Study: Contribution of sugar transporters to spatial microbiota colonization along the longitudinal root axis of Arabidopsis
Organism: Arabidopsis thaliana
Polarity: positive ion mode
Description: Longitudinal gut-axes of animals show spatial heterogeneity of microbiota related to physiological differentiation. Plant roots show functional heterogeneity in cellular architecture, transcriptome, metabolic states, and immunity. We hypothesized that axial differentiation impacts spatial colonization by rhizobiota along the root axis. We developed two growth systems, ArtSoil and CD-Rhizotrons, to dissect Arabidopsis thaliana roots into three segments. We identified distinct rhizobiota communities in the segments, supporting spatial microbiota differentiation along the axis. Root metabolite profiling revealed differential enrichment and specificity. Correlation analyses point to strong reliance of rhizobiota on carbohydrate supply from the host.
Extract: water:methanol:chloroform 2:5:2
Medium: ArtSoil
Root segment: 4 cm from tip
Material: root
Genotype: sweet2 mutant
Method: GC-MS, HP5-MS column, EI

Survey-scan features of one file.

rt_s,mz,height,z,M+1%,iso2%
895,232.1,3.1e3,-,-,-
895,216.1,3.1e3,-,-,-
895,242.0,3.0e3,-,-,-
895,188.0,2.4e3,-,-,-
895,275.1,2.2e3,-,-,-
895,331.1,2.1e3,-,-,-
895,374.1,2.0e3,1,34,-
895,270.0,2.0e3,-,-,-
895,342.1,1.9e3,-,-,-
895,178.0,1.9e3,-,-,-
895,265.0,1.9e3,1,29,-
895,174.0,1.8e3,-,-,-
895,114.0,1.6e3,-,-,-
895,171.0,1.6e3,-,-,-
895,199.9,1.4e3,-,-,-
895,263.1,1.3e3,-,-,-
895,364.1,1.3e3,-,-,-
895,343.1,1.3e3,-,-,-
895,184.9,1.2e3,-,-,-
895,365.2,2.9e3,1,34,17
895,128.0,2.1e3,-,-,-
895,142.0,1.8e3,-,-,-
895,151.0,1.5e3,-,-,-
895,154.0,1.4e3,-,-,-
895,464.2,1.3e3,-,-,-
895,141.0,1.2e3,-,-,-
895,276.1,1.2e3,-,-,-
895,202.1,7.8e3,-,-,-
895,328.1,4.0e3,1,34,-
897,354.1,1.3e3,-,-,-
897,280.1,4.8e3,-,-,-
897,220.1,3.9e3,-,-,-
897,179.0,2.8e3,-,-,-
898,245.1,5.6e3,-,-,-
898,315.0,2.1e3,-,-,-
898,247.0,1.8e3,1,25,-
898,173.0,1.3e3,-,-,-
898,157.0,5.8e3,-,-,-
898,390.1,3.4e3,1,32,19
898,246.0,2.4e3,-,-,-
898,299.2,1.5e3,-,-,-
901,244.1,5.1e3,-,-,-
901,205.1,5.9e3,1,22,-
901,319.1,2.8e3,1,35,22
902,204.1,5.2e3,-,-,-
904,319.1,2.8e3,-,-,-
904,160.0,1.5e3,-,-,-
904,320.1,1.1e3,-,-,-
905,333.1,3.8e3,-,-,-
905,205.1,3.4e3,-,-,-
905,334.0,1.6e3,-,-,-
906,332.1,7.2e3,-,-,-
906,259.0,1.2e3,-,-,-
907,415.0,1.7e3,-,-,-
908,281.0,8.4e3,1,29,23
908,429.1,3.8e3,1,41,-
908,355.0,3.5e3,1,32,-
908,341.0,3.3e3,1,37,-
908,504.1,1.9e3,-,-,-
908,505.0,1.4e3,1,32,-
908,431.0,1.2e3,1,38,-
908,221.1,4.6e3,1,24,26
908,503.1,3.1e3,-,-,-
908,357.0,1.2e3,-,-,-
908,326.9,1.1e3,-,-,-
910,361.1,4.7e3,1,35,16
910,218.1,4.1e3,-,-,-
910,204.0,3.7e3,-,-,-
910,243.0,1.8e3,-,-,-
910,157.0,1.4e3,-,-,-
910,169.0,1.2e3,-,-,-
910,219.0,1.9e3,-,-,-
910,271.0,1.1e3,-,-,-
911,129.0,2.6e3,-,-,-
911,332.1,1.4e3,-,-,-
911,319.1,1.5e3,-,-,-
915,331.1,1.3e3,-,-,-
916,71.1,4.9e3,-,-,-
916,85.1,4.3e3,-,-,-
916,99.1,2.2e3,-,-,-
916,155.0,1.2e3,-,-,-
917,66.9,1.4e3,-,-,-
917,318.1,1.3e3,-,-,-
917,246.1,2.6e3,-,-,-
917,227.0,1.7e3,-,-,-
919,292.1,2.3e3,-,-,-
919,155.0,1.1e3,-,-,-
919,333.1,2.7e3,-,-,-
920,169.0,2.8e3,-,-,-
920,271.0,1.7e3,-,-,-
920,104.0,1.2e3,-,-,-
920,129.0,7.2e3,-,-,-
920,103.0,6.7e3,-,-,-
920,361.2,5.5e3,1,33,18
920,117.0,5.3e3,-,-,-
920,231.0,2.8e3,-,-,-
920,203.1,2.7e3,-,-,-
920,319.1,2.7e3,-,-,-
920,221.0,2.1e3,-,-,-
920,157.0,2.1e3,-,-,-
